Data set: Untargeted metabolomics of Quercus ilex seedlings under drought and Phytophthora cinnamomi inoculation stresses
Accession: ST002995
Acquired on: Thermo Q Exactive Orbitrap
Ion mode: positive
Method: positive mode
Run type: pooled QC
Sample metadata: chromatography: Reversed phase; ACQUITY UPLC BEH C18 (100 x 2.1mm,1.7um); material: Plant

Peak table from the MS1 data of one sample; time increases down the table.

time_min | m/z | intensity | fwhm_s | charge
2.18 | 197.0807 | 4.9e6 | 9 | 1
2.18 | 209.0806 | 3.3e6 | 16 | 1
2.18 | 429.1362 | 2.3e6 | 11 | 1
2.18 | 171.0286 | 1.9e6 | 12 | -
2.19 | 227.0911 | 2.0e6 | 16 | 1
2.19 | 424.1808 | 1.3e6 | 11 | 1
2.22 | 116.9857 | 2.8e6 | 4 | -
2.22 | 161.9811 | 1.3e6 | 171 | -
2.26 | 181.9869 | 3.7e6 | 169 | -
2.29 | 115.0388 | 8.6e5 | 6 | -
2.30 | 191.9714 | 9.0e5 | 144 | -
2.32 | 116.9857 | 2.9e6 | 5 | -
2.37 | 184.9853 | 1.6e6 | 151 | 1
2.38 | 327.0707 | 2.1e6 | 7 | 1
2.38 | 153.0180 | 1.2e6 | 7 | -
2.45 | 200.0916 | 7.1e6 | 16 | 1
2.48 | 116.0704 | 9.8e5 | 22 | -
2.49 | 203.1388 | 2.0e6 | 16 | 1
2.49 | 112.0755 | 1.4e6 | 16 | -
2.49 | 333.1152 | 1.3e6 | 16 | 1
2.51 | 180.0628 | 6.1e6 | 14 | 1
2.52 | 137.0596 | 1.2e6 | 11 | -
2.53 | 185.0418 | 4.9e6 | 9 | 1
2.55 | 113.0595 | 1.9e6 | 10 | 1
2.55 | 123.0438 | 1.5e6 | 11 | -
2.55 | 175.0363 | 1.5e6 | 9 | 1
2.55 | 153.0545 | 1.3e6 | 9 | 1
2.55 | 153.0525 | 1.0e6 | 11 | 1
2.58 | 171.0651 | 1.3e6 | 7 | 1
2.58 | 341.1203 | 8.6e5 | 5 | -
2.59 | 355.0995 | 1.5e6 | 7 | 1
2.63 | 303.0860 | 4.5e6 | 6 | 1
2.63 | 347.1309 | 1.3e6 | 6 | -
2.63 | 883.2072 | 1.2e6 | 9 | -
2.63 | 342.1155 | 9.9e5 | 18 | -
2.64 | 104.9632 | 2.6e6 | 173 | -
2.67 | 220.1178 | 7.4e6 | 9 | 1
2.67 | 281.1064 | 3.8e6 | 6 | 1
2.67 | 157.0833 | 1.8e6 | 8 | -
2.67 | 141.0544 | 9.5e5 | 12 | -
2.70 | 817.1087 | 1.4e6 | 5 | 1
2.70 | 802.1091 | 9.1e5 | 5 | 1
2.71 | 200.0915 | 1.1e6 | 11 | -
2.74 | 471.0188 | 1.3e6 | 6 | 1
2.75 | 177.9920 | 1.6e6 | 161 | -
2.75 | 421.1674 | 1.1e6 | 6 | -
2.77 | 453.1385 | 1.4e6 | 7 | 1
2.77 | 459.0892 | 1.3e6 | 6 | 1
2.77 | 301.0915 | 1.0e6 | 7 | 1
2.77 | 155.0700 | 8.7e5 | 8 | -
2.78 | 437.1073 | 5.5e6 | 6 | 1
2.80 | 303.1047 | 1.3e6 | 8 | 1
2.81 | 443.1589 | 1.6e6 | 4 | 1
2.82 | 482.1288 | 4.3e6 | 6 | 1
2.82 | 313.0551 | 4.0e6 | 5 | 1
2.82 | 487.0841 | 3.2e6 | 6 | 1
2.82 | 465.1023 | 1.8e6 | 5 | 1
2.82 | 447.0916 | 1.4e6 | 5 | 1
2.82 | 775.1474 | 8.8e5 | 6 | 1
2.84 | 217.1043 | 1.7e6 | 10 | 1
2.84 | 421.0760 | 1.7e6 | 4 | 1
2.84 | 753.1655 | 1.7e6 | 4 | 1
2.84 | 770.1920 | 1.2e6 | 4 | 1
2.84 | 195.1226 | 9.9e5 | 11 | -
2.86 | 134.9963 | 2.5e6 | 81 | -
2.86 | 169.0493 | 2.4e6 | 8 | 1
2.86 | 635.0872 | 1.0e6 | 5 | 1
2.86 | 407.0966 | 8.7e5 | 12 | 1
2.88 | 145.0858 | 5.3e6 | 7 | 1
2.88 | 167.0675 | 3.1e6 | 7 | 1
2.88 | 127.0752 | 2.1e6 | 7 | 1
2.88 | 190.1435 | 1.0e6 | 7 | -
2.91 | 235.0574 | 8.5e5 | 7 | -
2.92 | 213.0755 | 1.5e6 | 7 | 1
2.95 | 190.0860 | 9.3e5 | 7 | -
2.95 | 163.0387 | 8.6e5 | 10 | -
2.96 | 303.1048 | 2.9e6 | 7 | 1
2.96 | 883.2070 | 1.4e6 | 7 | 1
2.96 | 298.1494 | 1.3e6 | 7 | 1
2.96 | 326.1806 | 1.1e6 | 6 | -
2.97 | 141.9584 | 1.7e6 | 234 | -
2.97 | 424.1742 | 9.1e5 | 7 | 1
2.99 | 368.0973 | 6.0e6 | 5 | 1
2.99 | 157.0833 | 5.4e6 | 7 | 1
2.99 | 595.1440 | 2.4e6 | 6 | 1
3.02 | 404.1547 | 3.2e6 | 7 | 1
3.02 | 134.9963 | 2.6e6 | 9 | -
3.02 | 332.1336 | 1.6e6 | 7 | -
3.02 | 440.1338 | 1.4e6 | 3 | 1
3.02 | 409.1461 | 1.0e6 | 4 | -
3.03 | 384.1145 | 1.6e6 | 4 | -
3.03 | 452.1180 | 1.2e6 | 9 | -
3.03 | 457.0737 | 9.9e5 | 9 | 1
3.04 | 421.1124 | 1.7e6 | 11 | 1
3.06 | 427.1019 | 2.3e6 | 11 | 1
3.06 | 591.1491 | 1.5e6 | 4 | 1
3.06 | 347.1308 | 1.4e6 | 8 | 1
3.06 | 271.0597 | 1.1e6 | 11 | 1
3.07 | 151.0388 | 1.7e6 | 11 | -
3.07 | 127.1115 | 1.1e6 | 6 | -
3.08 | 209.0893 | 1.1e6 | 7 | -
3.08 | 330.1179 | 9.8e5 | 6 | -
3.10 | 229.1068 | 2.1e6 | 5 | 1
3.11 | 867.2120 | 4.1e6 | 5 | 1
3.11 | 465.1022 | 1.8e6 | 9 | 1
3.11 | 283.0446 | 1.0e6 | 8 | -
3.12 | 367.1495 | 4.3e6 | 7 | 1
3.12 | 84.9595 | 2.3e6 | 157 | -
3.14 | 146.0598 | 4.2e6 | 6 | -
3.14 | 272.1965 | 3.5e6 | 7 | 1
3.14 | 159.0914 | 3.1e6 | 6 | 1
3.14 | 783.2388 | 2.5e6 | 4 | 1
3.14 | 144.0806 | 2.3e6 | 6 | -
3.14 | 118.0649 | 2.2e6 | 6 | -
3.14 | 132.0805 | 1.9e6 | 6 | -
3.14 | 206.0943 | 1.2e6 | 5 | -
3.14 | 130.0647 | 9.3e5 | 6 | -
3.15 | 231.1699 | 2.0e6 | 7 | 1
3.15 | 589.2021 | 2.0e6 | 6 | 1
3.15 | 385.1123 | 1.9e6 | 7 | 1
3.15 | 141.0544 | 1.7e6 | 6 | -
3.15 | 337.0912 | 1.0e6 | 7 | -
3.17 | 407.0944 | 2.5e6 | 7 | 1
3.17 | 430.1702 | 2.1e6 | 7 | 1
3.17 | 402.1389 | 1.8e6 | 7 | 1
3.17 | 474.1725 | 1.0e6 | 3 | -
3.17 | 303.0858 | 8.6e5 | 7 | -
3.17 | 453.1384 | 8.6e5 | 6 | 1
3.18 | 421.1675 | 1.9e6 | 9 | 1
3.18 | 245.1492 | 1.3e6 | 7 | -
3.18 | 226.1910 | 1.1e6 | 7 | -
3.19 | 374.1439 | 9.3e5 | 6 | -
3.19 | 443.1152 | 8.9e5 | 4 | -
3.21 | 102.0912 | 4.9e6 | 4 | 1
3.22 | 192.0653 | 2.8e6 | 5 | -
3.23 | 601.1308 | 6.2e6 | 10 | 1
3.23 | 156.1017 | 2.2e6 | 6 | 1
3.23 | 578.1395 | 1.5e6 | 23 | -
3.23 | 373.1827 | 9.6e5 | 6 | -
3.25 | 577.1334 | 2.4e6 | 21 | -
3.25 | 206.1748 | 2.3e6 | 5 | 1
3.25 | 234.2061 | 1.7e6 | 5 | -
3.25 | 539.1865 | 1.5e6 | 7 | 1
3.25 | 245.0441 | 1.4e6 | 8 | -
3.26 | 135.1166 | 6.5e6 | 5 | 1
3.26 | 211.1302 | 3.0e6 | 5 | 1
3.26 | 107.0853 | 1.4e6 | 5 | -
3.26 | 188.1642 | 1.3e6 | 6 | 1
3.26 | 109.1010 | 1.0e6 | 7 | -
3.27 | 465.1573 | 9.5e5 | 7 | 1
3.29 | 157.0833 | 3.4e6 | 4 | -
3.29 | 247.0597 | 1.7e6 | 6 | 1
3.29 | 102.9701 | 1.6e6 | 20 | -
3.29 | 165.0544 | 1.1e6 | 6 | -
3.30 | 227.1250 | 2.9e6 | 5 | 1
3.30 | 185.0779 | 2.5e6 | 4 | -
3.30 | 169.1220 | 2.0e6 | 5 | 1
3.30 | 135.1014 | 1.4e6 | 4 | -
3.30 | 151.1115 | 9.4e5 | 6 | -
3.32 | 361.1101 | 4.2e6 | 5 | 1
3.32 | 356.1546 | 1.0e6 | 5 | -
3.32 | 753.1654 | 9.3e5 | 5 | 1
3.33 | 144.0806 | 4.4e6 | 4 | 1
3.33 | 178.1336 | 1.1e6 | 5 | -
3.33 | 889.1942 | 1.0e6 | 4 | 1
3.33 | 167.0701 | 9.1e5 | 11 | -
3.34 | 161.1071 | 1.1e6 | 4 | -
3.36 | 116.9857 | 7.3e6 | 52 | -
3.36 | 251.0888 | 4.6e6 | 6 | 1
3.36 | 333.1153 | 2.6e6 | 5 | 1
3.36 | 137.0596 | 1.9e6 | 8 | 1
3.36 | 437.1073 | 1.5e6 | 6 | 1
3.36 | 127.1116 | 1.1e6 | 5 | -
3.36 | 211.0964 | 1.0e6 | 6 | -
3.36 | 229.1069 | 8.7e5 | 6 | -
3.37 | 311.1598 | 2.7e6 | 7 | 1
3.37 | 243.0862 | 2.6e6 | 5 | 1
3.37 | 265.0680 | 1.2e6 | 5 | -
3.38 | 391.1019 | 1.2e6 | 6 | 1
3.40 | 307.1683 | 2.2e6 | 4 | -
3.41 | 377.1414 | 2.3e6 | 5 | 1
3.41 | 209.1534 | 1.1e6 | 7 | -
3.41 | 429.2090 | 1.0e6 | 6 | -
3.41 | 722.1731 | 8.8e5 | 11 | 2
3.43 | 116.9857 | 7.8e6 | 8 | -
3.43 | 324.1051 | 5.4e6 | 6 | 1
3.43 | 149.0120 | 4.0e6 | 29 | -
3.43 | 136.0731 | 3.4e6 | 3 | -
3.43 | 134.9963 | 3.1e6 | 12 | -
3.43 | 373.1829 | 1.6e6 | 6 | 1
3.43 | 83.0853 | 1.0e6 | 4 | -
3.43 | 140.0704 | 9.6e5 | 7 | -
3.44 | 87.0803 | 4.9e6 | 40 | -
3.44 | 495.1677 | 3.8e6 | 5 | 1
3.44 | 593.1283 | 1.5e6 | 7 | 1
3.44 | 427.1206 | 1.2e6 | 5 | -
3.44 | 158.0810 | 1.0e6 | 5 | -
3.45 | 374.1440 | 5.5e6 | 4 | 1
3.45 | 211.0573 | 2.1e6 | 4 | -
3.45 | 347.1810 | 1.6e6 | 6 | 1
